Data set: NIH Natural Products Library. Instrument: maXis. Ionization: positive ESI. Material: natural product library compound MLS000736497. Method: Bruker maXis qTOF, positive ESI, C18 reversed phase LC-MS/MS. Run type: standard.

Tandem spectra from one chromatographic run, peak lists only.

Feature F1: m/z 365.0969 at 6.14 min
- {144.0819, 71}
- {151.1538, 100}
- {153.9683, 73}
- {184.9237, 76}
- {219.1779, 75}
- {226.1204, 90}
- {232.0693, 76}
- {259.1750, 90}
- {270.1628, 61}
- {347.1623, 61}

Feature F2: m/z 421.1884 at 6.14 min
- {106.0715, 50}
- {120.9608, 40}
- {149.0181, 37}
- {201.0490, 43}
- {221.0499, 47}
- {237.1414, 44}
- {321.1386, 100}
- {331.2127, 44}
- {336.2151, 39}
- {418.2000, 50}

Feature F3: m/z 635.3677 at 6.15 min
- {158.9692, 45}
- {174.0864, 100}
- {184.1290, 37}
- {288.1489, 39}
- {366.1478, 39}
- {371.1729, 39}
- {373.1765, 40}
- {379.2483, 34}
- {518.1775, 37}
- {544.2745, 52}

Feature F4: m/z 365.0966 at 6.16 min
- {131.0836, 59}
- {151.1073, 57}
- {165.0201, 62}
- {222.9683, 62}
- {232.0693, 68}
- {241.0092, 67}
- {262.9660, 55}
- {307.1154, 62}
- {327.2190, 100}
- {335.1867, 64}

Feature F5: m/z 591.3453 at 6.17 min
- {129.9922, 98}
- {258.0932, 87}
- {346.3729, 100}
- {357.1444, 84}
- {365.1337, 100}
- {371.1651, 98}
- {401.2339, 91}
- {530.4534, 93}
- {554.3632, 98}
- {589.1974, 89}

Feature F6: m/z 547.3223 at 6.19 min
- {109.1017, 69}
- {193.0819, 82}
- {243.0062, 76}
- {250.1718, 69}
- {273.1148, 88}
- {277.1387, 100}
- {304.1375, 71}
- {333.1751, 92}
- {334.1530, 94}
- {547.3194, 73}

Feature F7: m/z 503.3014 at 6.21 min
- {188.0328, 78}
- {256.1692, 75}
- {268.1649, 78}
- {275.0721, 75}
- {277.9445, 88}
- {283.2649, 86}
- {327.1762, 100}
- {354.1799, 83}
- {371.1613, 75}
- {421.6586, 80}

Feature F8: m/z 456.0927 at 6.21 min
- {147.0449, 59}
- {157.1030, 61}
- {170.0690, 59}
- {205.1274, 64}
- {215.0990, 70}
- {262.9243, 54}
- {299.8217, 52}
- {306.1295, 52}
- {371.1630, 100}
- {373.1538, 52}

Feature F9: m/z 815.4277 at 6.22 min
- {134.9996, 95}
- {214.1107, 96}
- {229.0387, 84}
- {301.2051, 84}
- {385.0686, 87}
- {392.1418, 80}
- {439.1592, 93}
- {561.1599, 89}
- {611.7809, 80}
- {687.3112, 100}

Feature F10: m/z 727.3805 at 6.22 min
- {146.9025, 94}
- {148.9624, 100}
- {175.1460, 85}
- {372.1780, 100}
- {373.1768, 83}
- {400.1686, 89}
- {437.1846, 91}
- {623.9945, 98}
- {641.3437, 87}
- {724.4838, 89}

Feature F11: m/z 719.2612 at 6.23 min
- {111.8566, 20}
- {149.0231, 15}
- {226.9443, 18}
- {291.2314, 14}
- {328.0551, 14}
- {371.1611, 100}
- {371.2035, 18}
- {374.1617, 22}
- {388.7129, 15}
- {479.1884, 16}

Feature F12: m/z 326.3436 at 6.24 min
- {119.0816, 42}
- {130.0718, 31}
- {153.1079, 28}
- {184.2066, 27}
- {185.2070, 34}
- {186.2168, 100}
- {201.1424, 22}
- {204.0913, 30}
- {281.3057, 27}
- {296.0947, 34}

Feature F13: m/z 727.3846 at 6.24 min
- {111.0435, 90}
- {133.0850, 78}
- {137.0049, 84}
- {149.0329, 100}
- {155.0693, 78}
- {158.9644, 81}
- {207.1074, 74}
- {335.1471, 97}
- {352.1231, 76}
- {513.6173, 78}

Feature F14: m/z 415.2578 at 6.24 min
- {155.0817, 63}
- {193.1650, 71}
- {211.1220, 73}
- {241.0065, 61}
- {259.0952, 75}
- {276.1194, 54}
- {354.1837, 71}
- {357.1937, 80}
- {372.1704, 100}
- {373.1749, 83}

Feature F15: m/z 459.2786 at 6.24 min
- {167.0255, 52}
- {206.0034, 47}
- {238.1388, 67}
- {243.7236, 41}
- {307.1856, 48}
- {315.9674, 41}
- {343.7303, 56}
- {344.0772, 44}
- {371.1592, 100}
- {457.3179, 43}

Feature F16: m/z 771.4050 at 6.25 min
- {129.9878, 68}
- {189.1452, 68}
- {372.1692, 100}
- {389.1722, 72}
- {401.1667, 79}
- {402.9145, 81}
- {479.1537, 79}
- {513.0988, 68}
- {549.1517, 74}
- {731.3298, 79}

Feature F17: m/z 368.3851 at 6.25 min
- {105.0677, 82}
- {109.8598, 91}
- {185.0512, 91}
- {185.1432, 93}
- {187.0518, 91}
- {197.0791, 82}
- {233.0104, 75}
- {243.0033, 77}
- {328.8487, 100}
- {348.1758, 77}

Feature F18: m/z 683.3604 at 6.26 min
- {215.0901, 56}
- {245.1112, 49}
- {295.1331, 54}
- {371.1639, 79}
- {419.2184, 53}
- {483.3535, 49}
- {597.3359, 100}
- {598.3162, 73}
- {662.0353, 49}
- {681.2570, 50}

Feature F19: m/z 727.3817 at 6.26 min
- {141.0525, 68}
- {176.9763, 69}
- {245.8969, 69}
- {258.2790, 85}
- {271.1453, 100}
- {335.1471, 68}
- {375.1974, 74}
- {463.2611, 68}
- {467.0295, 68}
- {686.3726, 90}

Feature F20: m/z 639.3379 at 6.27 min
- {199.0959, 66}
- {208.8869, 77}
- {223.0934, 76}
- {237.8164, 64}
- {301.1395, 100}
- {332.2352, 66}
- {361.1758, 81}
- {553.2850, 91}
- {583.3387, 73}
- {595.2761, 69}

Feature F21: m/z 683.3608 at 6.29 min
- {155.0668, 52}
- {222.9943, 57}
- {246.1060, 53}
- {302.1418, 100}
- {331.1659, 59}
- {344.1472, 58}
- {401.2423, 71}
- {455.1159, 54}
- {519.7239, 55}
- {619.3155, 53}

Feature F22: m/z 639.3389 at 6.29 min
- {121.0595, 38}
- {171.0644, 37}
- {188.0656, 38}
- {243.1169, 55}
- {301.1378, 100}
- {365.1337, 39}
- {365.1853, 69}
- {371.1690, 46}
- {391.1927, 39}
- {636.8762, 39}

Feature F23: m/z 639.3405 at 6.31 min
- {117.0576, 64}
- {157.9573, 66}
- {171.0644, 68}
- {208.1798, 70}
- {243.1273, 71}
- {375.1824, 86}
- {391.2044, 79}
- {394.2253, 73}
- {405.1744, 64}
- {553.2986, 100}

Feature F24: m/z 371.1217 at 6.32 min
- {117.0683, 42}
- {172.1124, 41}
- {217.1000, 31}
- {268.2757, 47}
- {284.0156, 42}
- {324.3125, 50}
- {347.2034, 43}
- {352.3956, 34}
- {368.4284, 100}
- {369.4205, 42}

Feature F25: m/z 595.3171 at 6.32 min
- {102.0079, 42}
- {142.0611, 42}
- {171.0633, 68}
- {243.1211, 40}
- {317.1155, 100}
- {321.2351, 42}
- {347.1661, 77}
- {475.8441, 39}
- {565.3302, 43}
- {571.9789, 39}

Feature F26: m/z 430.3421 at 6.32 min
- {107.9677, 13}
- {157.0806, 15}
- {177.9413, 14}
- {179.0021, 11}
- {311.2908, 100}
- {312.0528, 20}
- {312.3001, 38}
- {313.2992, 17}
- {360.2543, 12}
- {371.1632, 25}

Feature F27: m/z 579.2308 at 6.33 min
- {208.1452, 12}
- {227.0101, 12}
- {252.0955, 10}
- {252.1524, 13}
- {291.8293, 12}
- {295.7725, 12}
- {301.1434, 100}
- {301.2360, 10}
- {302.1414, 39}
- {576.3754, 14}

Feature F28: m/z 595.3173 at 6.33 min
- {171.0584, 94}
- {186.0891, 55}
- {272.1582, 54}
- {272.2932, 54}
- {317.1254, 65}
- {371.1666, 98}
- {402.1594, 54}
- {509.2701, 100}
- {510.2801, 61}
- {556.3518, 63}

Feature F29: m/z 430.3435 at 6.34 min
- {139.0810, 23}
- {149.0206, 26}
- {158.9542, 20}
- {193.1233, 18}
- {311.1603, 15}
- {311.2920, 100}
- {312.2914, 40}
- {323.2175, 18}
- {324.3312, 19}
- {387.1878, 16}

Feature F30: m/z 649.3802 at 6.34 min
- {107.9614, 51}
- {313.9574, 57}
- {371.1605, 100}
- {372.1534, 46}
- {373.1535, 52}
- {376.2816, 60}
- {385.2323, 49}
- {392.3110, 44}
- {437.2217, 48}
- {624.8742, 45}

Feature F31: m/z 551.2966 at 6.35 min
- {95.8682, 57}
- {141.0523, 89}
- {171.0591, 100}
- {186.0838, 54}
- {193.0708, 61}
- {199.0926, 81}
- {209.0523, 55}
- {282.8361, 58}
- {425.2265, 79}
- {466.2724, 56}

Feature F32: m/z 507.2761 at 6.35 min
- {112.0502, 63}
- {138.8276, 54}
- {144.8162, 61}
- {243.1302, 57}
- {244.1336, 46}
- {301.2048, 45}
- {381.1963, 59}
- {421.2220, 100}
- {437.2633, 47}
- {462.1562, 51}

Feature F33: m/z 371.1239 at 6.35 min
- {133.0986, 19}
- {159.1173, 21}
- {181.0928, 34}
- {268.2722, 22}
- {282.2774, 20}
- {284.1194, 23}
- {324.3383, 27}
- {334.8881, 19}
- {368.4191, 100}
- {369.4240, 32}

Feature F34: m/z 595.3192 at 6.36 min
- {174.0995, 54}
- {214.1397, 68}
- {241.9618, 49}
- {243.1209, 100}
- {294.1592, 58}
- {321.2063, 63}
- {337.1535, 58}
- {367.1996, 49}
- {371.1627, 84}
- {551.1395, 63}

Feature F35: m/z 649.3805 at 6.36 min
- {158.9667, 56}
- {176.9894, 64}
- {250.1780, 56}
- {322.7919, 64}
- {334.9027, 62}
- {357.2498, 53}
- {358.1494, 55}
- {367.2110, 55}
- {371.1567, 100}
- {381.0254, 62}

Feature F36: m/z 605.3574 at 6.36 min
- {107.0844, 79}
- {191.0079, 82}
- {197.9738, 82}
- {200.2231, 89}
- {219.1279, 79}
- {289.8472, 86}
- {319.1623, 88}
- {327.1723, 89}
- {372.1661, 100}
- {503.6038, 82}

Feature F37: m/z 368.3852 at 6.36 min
- {129.0523, 98}
- {172.9906, 88}
- {179.1377, 100}
- {192.1400, 54}
- {268.2592, 51}
- {323.3105, 59}
- {324.3240, 59}
- {341.2402, 76}
- {352.1824, 90}
- {366.3001, 61}

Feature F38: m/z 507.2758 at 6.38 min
- {127.0346, 51}
- {154.0498, 50}
- {164.1113, 54}
- {168.9754, 52}
- {204.0087, 57}
- {421.2244, 68}
- {422.1611, 51}
- {480.4828, 68}
- {504.3546, 66}
- {505.3307, 100}

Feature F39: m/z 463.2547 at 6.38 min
- {150.1280, 59}
- {215.0872, 49}
- {295.2150, 67}
- {347.0438, 65}
- {354.2958, 53}
- {377.1884, 100}
- {378.1989, 48}
- {402.1595, 63}
- {413.0354, 59}
- {419.1774, 55}

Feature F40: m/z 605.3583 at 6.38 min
- {183.0962, 61}
- {203.0547, 69}
- {246.1559, 61}
- {258.8772, 70}
- {286.8532, 67}
- {315.1938, 69}
- {316.1959, 64}
- {371.1669, 100}
- {406.8103, 63}
- {421.9117, 69}

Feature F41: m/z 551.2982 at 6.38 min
- {115.9641, 67}
- {134.9995, 78}
- {210.0590, 97}
- {251.0823, 74}
- {282.2708, 76}
- {282.3110, 71}
- {329.2383, 72}
- {358.1834, 81}
- {377.7539, 100}
- {481.2466, 86}

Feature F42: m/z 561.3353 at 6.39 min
- {238.1355, 82}
- {250.1875, 70}
- {294.9552, 78}
- {299.2429, 72}
- {410.8220, 76}
- {425.7548, 100}
- {484.0403, 96}
- {498.3524, 80}
- {502.4257, 90}
- {558.1042, 76}

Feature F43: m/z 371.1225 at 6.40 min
- {101.0635, 35}
- {135.0806, 49}
- {159.0045, 26}
- {170.1598, 25}
- {202.2021, 26}
- {331.8217, 36}
- {341.2442, 32}
- {367.7912, 28}
- {368.4231, 100}
- {369.4298, 46}

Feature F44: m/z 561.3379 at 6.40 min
- {177.0293, 82}
- {189.1095, 100}
- {195.0643, 91}
- {226.9563, 82}
- {283.2649, 82}
- {318.9706, 96}
- {334.2550, 80}
- {371.1459, 100}
- {449.3983, 91}
- {513.4006, 89}

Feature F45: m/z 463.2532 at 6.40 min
- {175.0252, 88}
- {200.1050, 86}
- {203.0548, 90}
- {218.0894, 86}
- {243.1243, 84}
- {252.8420, 75}
- {256.1023, 88}
- {259.0054, 94}
- {365.1587, 100}
- {395.1110, 84}

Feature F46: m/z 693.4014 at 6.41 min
- {117.0964, 88}
- {238.1602, 100}
- {264.1002, 92}
- {345.2113, 92}
- {362.2325, 88}
- {399.2516, 86}
- {413.2702, 90}
- {556.9016, 90}
- {577.3459, 92}
- {647.4564, 100}

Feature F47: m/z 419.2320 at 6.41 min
- {127.0369, 88}
- {155.0668, 73}
- {210.0562, 88}
- {212.2366, 59}
- {213.0056, 75}
- {240.0650, 69}
- {269.1434, 66}
- {296.0398, 88}
- {308.1559, 100}
- {327.1798, 58}

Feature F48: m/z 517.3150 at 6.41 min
- {121.0617, 85}
- {199.0900, 90}
- {290.0576, 100}
- {295.1878, 73}
- {349.1790, 85}
- {371.1637, 85}
- {372.1357, 79}
- {389.1525, 88}
- {431.3083, 77}
- {512.9048, 90}

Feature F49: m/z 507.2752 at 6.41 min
- {153.0167, 79}
- {153.1226, 74}
- {180.0714, 79}
- {218.9307, 93}
- {268.8236, 74}
- {312.9464, 100}
- {371.1607, 78}
- {401.1745, 74}
- {480.2083, 79}
- {505.3285, 93}

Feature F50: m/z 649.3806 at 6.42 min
- {123.0757, 58}
- {287.1467, 72}
- {296.8416, 68}
- {337.1904, 58}
- {369.3118, 59}
- {371.1660, 100}
- {439.3011, 64}
- {545.3434, 59}
- {575.6879, 62}
- {602.2348, 61}

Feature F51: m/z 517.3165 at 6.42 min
- {177.1246, 88}
- {189.0904, 88}
- {206.9413, 94}
- {234.1692, 100}
- {249.1437, 88}
- {254.0871, 83}
- {283.2616, 83}
- {349.1924, 92}
- {374.9513, 90}
- {397.0002, 92}

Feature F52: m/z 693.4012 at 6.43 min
- {261.1622, 84}
- {302.1453, 75}
- {343.1401, 68}
- {345.1299, 70}
- {371.1635, 100}
- {371.1996, 88}
- {397.3651, 91}
- {405.1625, 79}
- {451.0409, 86}
- {638.0167, 75}

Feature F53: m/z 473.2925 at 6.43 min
- {123.1132, 74}
- {149.0013, 72}
- {161.0209, 100}
- {163.9891, 77}
- {165.0356, 61}
- {207.0043, 66}
- {279.1601, 75}
- {335.0195, 66}
- {358.8619, 72}
- {383.1224, 72}

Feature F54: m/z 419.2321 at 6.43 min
- {164.0350, 100}
- {199.1069, 74}
- {201.1339, 80}
- {210.1226, 59}
- {233.1075, 72}
- {246.1185, 65}
- {278.2127, 61}
- {310.1714, 59}
- {417.3055, 93}

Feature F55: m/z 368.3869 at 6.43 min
- {103.0134, 68}
- {105.0370, 83}
- {123.1199, 93}
- {136.0630, 92}
- {142.0872, 88}
- {221.2010, 85}
- {283.1276, 73}
- {324.3207, 100}
- {329.2312, 87}
- {336.1314, 75}

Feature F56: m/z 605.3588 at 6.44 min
- {129.9877, 89}
- {145.0990, 100}
- {227.1961, 97}
- {249.1153, 74}
- {338.3276, 82}
- {442.1668, 67}
- {487.1495, 74}
- {531.8848, 75}
- {536.5719, 87}
- {603.0552, 67}

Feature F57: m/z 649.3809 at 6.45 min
- {135.0828, 69}
- {142.9394, 88}
- {223.1259, 69}
- {227.0911, 61}
- {369.2160, 86}
- {372.1624, 75}
- {427.2960, 86}
- {476.4128, 64}
- {562.4426, 63}
- {568.7847, 100}

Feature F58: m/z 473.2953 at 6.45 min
- {200.0627, 77}
- {202.0627, 79}
- {246.1871, 100}
- {319.2051, 89}
- {336.1896, 98}
- {338.1666, 87}
- {397.1704, 83}
- {418.1879, 81}
- {458.3352, 92}
- {471.3096, 91}

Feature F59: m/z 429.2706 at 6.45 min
- {211.9177, 26}
- {265.0907, 26}
- {267.1619, 28}
- {285.1368, 28}
- {311.2899, 100}
- {311.3289, 31}
- {312.3036, 25}
- {356.9491, 25}
- {385.1192, 24}
- {396.0172, 23}

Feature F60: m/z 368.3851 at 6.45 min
- {132.0949, 45}
- {141.0051, 37}
- {142.1559, 42}
- {156.1773, 42}
- {159.1199, 52}
- {171.0149, 52}
- {256.2944, 100}
- {278.8508, 50}
- {282.1171, 46}
- {365.9195, 41}
